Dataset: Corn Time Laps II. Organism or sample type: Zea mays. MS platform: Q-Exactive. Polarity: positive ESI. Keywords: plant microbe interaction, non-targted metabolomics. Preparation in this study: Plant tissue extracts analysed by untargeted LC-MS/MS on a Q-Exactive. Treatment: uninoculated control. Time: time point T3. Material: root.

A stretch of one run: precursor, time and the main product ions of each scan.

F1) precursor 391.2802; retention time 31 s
149.0233/100%
391.2755/20%
167.0345/13%

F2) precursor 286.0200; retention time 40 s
263.0065/100%
244.9964/89%
219.0175/44%
201.0068/30%
173.0117/27%
186.9915/26%
155.0018/14%
182.9963/6%
205.0024/5%
173.0922/5%
175.0283/5%
237.0287/5%
140.9865/5%
168.9804/4%

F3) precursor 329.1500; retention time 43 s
329.1476/100%
126.0913/13%
99.8870/6%
100.1382/5%
244.1270/5%
127.0418/5%

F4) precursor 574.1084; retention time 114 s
237.0283/100%
219.0180/93%
454.0656/50%
279.0381/46%
472.0769/42%
261.0284/33%
294.0269/31%
307.0326/24%
98.9756/21%
201.0076/20%
270.0269/19%
312.0382/19%
396.0599/18%
170.9965/10%
84.9599/10%
289.0226/9%
514.0892/9%
266.0327/9%
189.0067/8%
282.0269/8%
158.9967/8%
116.9857/8%
110.9751/8%
194.9962/7%
128.9867/7%
177.0068/7%
347.0946/6%
254.0328/6%
161.0126/5%
372.0232/5%
248.0188/5%
115.9961/5%

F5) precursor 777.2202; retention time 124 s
194.0448/100%
224.0555/93%
166.0499/87%
196.0604/59%
212.0554/32%
242.0658/19%
181.0370/13%
153.0544/6%
137.0472/5%
123.0440/5%
110.0600/5%
138.0550/4%

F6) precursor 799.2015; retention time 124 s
426.1010/100%
185.0422/73%
231.0476/44%
203.0526/16%
396.0901/15%
191.0552/12%

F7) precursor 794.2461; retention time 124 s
224.0555/100%
196.0605/60%
242.0659/49%
194.0448/18%
166.0499/16%
212.0554/10%
181.0370/10%
153.0544/5%

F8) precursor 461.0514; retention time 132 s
84.9599/100%
224.0236/88%
277.9969/86%
240.0182/54%
296.0081/52%
242.0336/47%
215.0228/43%
258.0278/39%
194.0126/27%
212.0237/19%
268.0122/18%
271.1047/17%
214.0155/17%
208.9998/15%
268.9973/15%
197.0119/15%
387.0501/15%
250.0015/12%
228.0169/11%
369.0396/8%
102.9705/7%
210.0079/7%
206.0124/6%
241.0255/6%
120.9808/6%
196.0046/6%
233.0327/5%
272.1487/5%
227.0117/5%
250.9877/4%
185.0129/4%
182.0127/4%

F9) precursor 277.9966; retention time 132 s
84.9599/100%
102.9703/20%
120.9809/7%
277.9969/7%

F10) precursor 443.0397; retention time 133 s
84.9599/100%
296.0075/51%
277.9969/50%
240.0180/31%
224.0233/30%
258.0284/20%
102.9703/16%
268.0125/14%
242.0340/14%
194.0128/13%
208.9999/11%
212.0232/9%
238.0014/9%
250.0025/8%
120.9810/6%
227.0108/5%
166.0501/5%
256.0137/4%

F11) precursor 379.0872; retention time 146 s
169.0472/100%
113.0209/53%
97.0262/50%
95.0104/48%
96.0182/43%
157.0473/42%
141.0524/39%
127.0362/34%
379.0864/29%
125.0209/27%
83.0106/12%
158.0550/11%
114.0285/10%
128.0441/9%
151.0363/9%
120.0180/8%
156.0398/8%
111.0419/7%
334.6599/6%
84.0180/6%
107.0101/6%
163.1317/5%
311.2283/5%
345.9875/5%
330.7644/5%
131.8689/5%
110.0340/5%

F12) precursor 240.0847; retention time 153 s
172.0970/100%
87.0442/72%
158.0814/26%
240.0849/9%
172.0747/5%

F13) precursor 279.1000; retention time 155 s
140.0706/100%
112.0393/85%
80.9481/31%
162.0552/23%
149.0238/17%
222.0767/15%
219.0573/13%
178.0500/11%
123.1169/4%
150.0553/4%

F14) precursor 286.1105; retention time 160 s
197.0631/100%
163.0756/30%
164.0833/17%
286.1103/5%

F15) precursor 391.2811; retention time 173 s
149.0234/100%
167.0336/11%
166.0492/10%
194.0447/5%

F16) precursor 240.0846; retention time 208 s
172.0970/100%
87.0442/76%
158.0813/30%
240.0849/21%

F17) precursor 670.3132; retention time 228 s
325.1064/100%
462.1914/57%
351.0867/37%
307.0957/37%
293.0797/19%
121.0650/17%
201.0552/12%
265.0857/12%

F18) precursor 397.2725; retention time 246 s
352.2121/100%
306.2062/58%
116.0706/42%
173.2166/6%
244.8913/6%
194.0514/5%
196.1842/5%

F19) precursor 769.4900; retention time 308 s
195.0028/100%
184.0733/67%
185.0764/11%
575.5065/10%
597.4835/9%

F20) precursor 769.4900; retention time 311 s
195.0029/100%
184.0733/81%
185.0775/12%
769.4977/9%
597.4811/8%
124.9998/7%
575.5038/7%
86.0965/7%

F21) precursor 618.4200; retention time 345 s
239.0913/100%
221.0807/32%
257.1018/30%
313.1635/29%
193.0861/27%
211.0974/8%
305.1385/5%
247.8644/4%

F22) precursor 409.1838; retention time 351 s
172.1153/100%
116.0528/61%
204.0867/24%
391.3569/11%

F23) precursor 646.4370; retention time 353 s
646.4317/100%
586.4041/24%
234.1487/13%
225.1118/13%
216.1395/10%
280.1558/10%
474.2823/8%
262.1442/7%
285.1322/7%
573.9040/7%
223.0954/6%
104.1368/6%

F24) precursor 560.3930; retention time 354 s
560.3926/100%
500.3734/16%
448.2653/12%
236.1287/11%
241.1072/10%
216.1008/8%
388.2452/7%
254.1389/7%
190.1230/7%
311.2225/3%
213.0757/3%
195.0654/3%
181.0863/2%
199.0974/2%
197.0820/2%
198.0848/2%
171.0805/2%
163.1110/2%
218.1190/1%
192.0294/1%
428.1183/1%
87.8785/1%
133.1379/1%
126.1554/1%

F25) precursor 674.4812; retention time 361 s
239.0916/100%
257.1022/48%
193.0861/37%
221.0816/24%
313.1638/16%
211.0970/14%
369.2252/5%
175.0747/4%

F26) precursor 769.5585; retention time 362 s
352.1756/100%
334.1646/94%
288.1590/35%
270.1485/32%
408.2385/26%
306.1692/21%
242.1548/21%
316.1539/20%
260.1646/14%
243.1379/11%
195.0029/8%
261.1476/7%
298.1429/6%
244.1696/6%

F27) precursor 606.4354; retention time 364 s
276.1597/100%
258.1485/97%
434.2913/76%
217.1227/64%
606.4354/53%
322.1643/43%
235.1327/34%
336.1786/31%
189.1263/22%
190.1227/14%
233.1285/13%
304.1532/12%
364.1758/11%
494.4010/10%
364.2685/9%
149.0963/8%
274.8506/7%
571.4584/7%
336.2712/7%
430.2278/7%
219.1351/7%
138.8984/6%
172.1134/6%
152.1657/6%
343.4126/6%
105.1229/5%

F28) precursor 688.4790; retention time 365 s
688.4763/100%
628.4543/16%
516.3292/10%
253.1071/10%
244.1334/10%
308.1491/9%
576.5064/7%
251.0905/3%
216.1386/3%
404.2040/3%
252.0950/2%
189.0911/2%
262.1426/2%
576.3470/2%
95.0858/2%
290.1387/2%
234.1506/2%
235.0961/2%
161.0956/2%
120.1502/2%

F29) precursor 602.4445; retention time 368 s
602.4396/100%
227.0916/19%
490.3129/15%
269.1013/8%
209.0811/8%
223.0967/6%
181.0859/5%
255.0862/5%
163.0753/4%
153.0910/4%
165.0911/4%
378.1891/4%
135.0803/2%
197.0816/2%
177.0915/1%
195.1009/1%
195.0658/1%
137.0592/1%
279.1597/1%
191.0708/1%
301.7599/1%
507.5035/1%
148.0821/1%
402.4469/1%

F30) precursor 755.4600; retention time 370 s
755.4579/100%
475.2190/36%
156.9637/20%
325.2105/20%
453.2361/19%
124.9372/5%
193.1845/4%
308.8967/4%
173.8315/4%
157.0697/3%
108.9140/3%
84.9686/3%

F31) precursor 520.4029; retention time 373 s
250.1438/100%
520.4027/64%
278.1386/37%
191.1068/35%
232.1333/19%
149.0961/18%
296.1472/14%
190.1239/13%
408.2738/9%
209.1167/8%
208.1339/4%

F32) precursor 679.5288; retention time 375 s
391.2598/100%
279.1340/52%
521.3979/39%
409.2705/25%
679.5341/23%
465.3297/16%
595.4642/15%
353.2079/13%
251.1386/12%
437.3380/11%
335.1967/11%
297.1451/11%
205.1333/11%
363.2672/6%
307.2028/5%
483.3438/4%
233.1296/4%

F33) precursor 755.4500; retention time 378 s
755.4611/100%
475.2184/30%
156.9642/23%
325.2111/22%
453.2376/13%
196.9953/7%
124.9377/5%
249.2878/4%
600.5032/3%
291.7943/3%
407.9633/3%
274.1040/3%
730.8555/3%
510.1601/3%
167.0212/3%
176.1856/3%

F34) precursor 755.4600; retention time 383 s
755.4596/100%
475.2183/25%
325.2103/25%
156.9638/21%
453.2383/14%
196.9939/6%
748.2853/4%
124.9376/4%
393.9503/4%
633.1612/4%
300.7128/3%
633.2696/3%
114.9885/3%

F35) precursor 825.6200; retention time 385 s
334.1648/100%
352.1765/37%
288.1595/22%
306.1700/21%
260.1646/21%
270.1485/14%
316.1548/13%
757.4687/6%
242.1536/6%

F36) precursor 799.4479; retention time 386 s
731.4593/100%
156.9639/22%
475.2225/18%
301.2108/7%
453.2361/6%
766.3698/5%
768.8404/5%

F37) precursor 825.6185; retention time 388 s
352.1754/100%
334.1647/71%
288.1585/32%
306.1692/25%
242.1535/20%
270.1486/18%
260.1638/13%
316.1564/12%
243.1379/9%
261.1485/8%
757.4653/7%

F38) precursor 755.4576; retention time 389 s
755.4600/100%
475.2193/27%
325.2126/25%
156.9639/19%
453.2379/13%
196.9958/5%
600.5004/4%
443.0992/3%
124.9375/3%
640.2698/3%

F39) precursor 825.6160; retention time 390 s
352.1755/100%
334.1652/89%
288.1592/37%
306.1696/18%
242.1535/17%
757.4684/16%
270.1495/16%
243.1375/15%
316.1532/13%
260.1642/13%
464.3017/6%
298.1433/5%

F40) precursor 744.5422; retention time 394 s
744.5375/100%
684.5134/14%
572.3920/14%
253.1063/13%
271.1176/5%
234.1483/4%
216.1379/4%
308.1476/4%
632.4081/3%
184.0729/3%
244.1312/3%
207.1012/3%
460.2676/3%
217.1236/3%
107.0850/2%
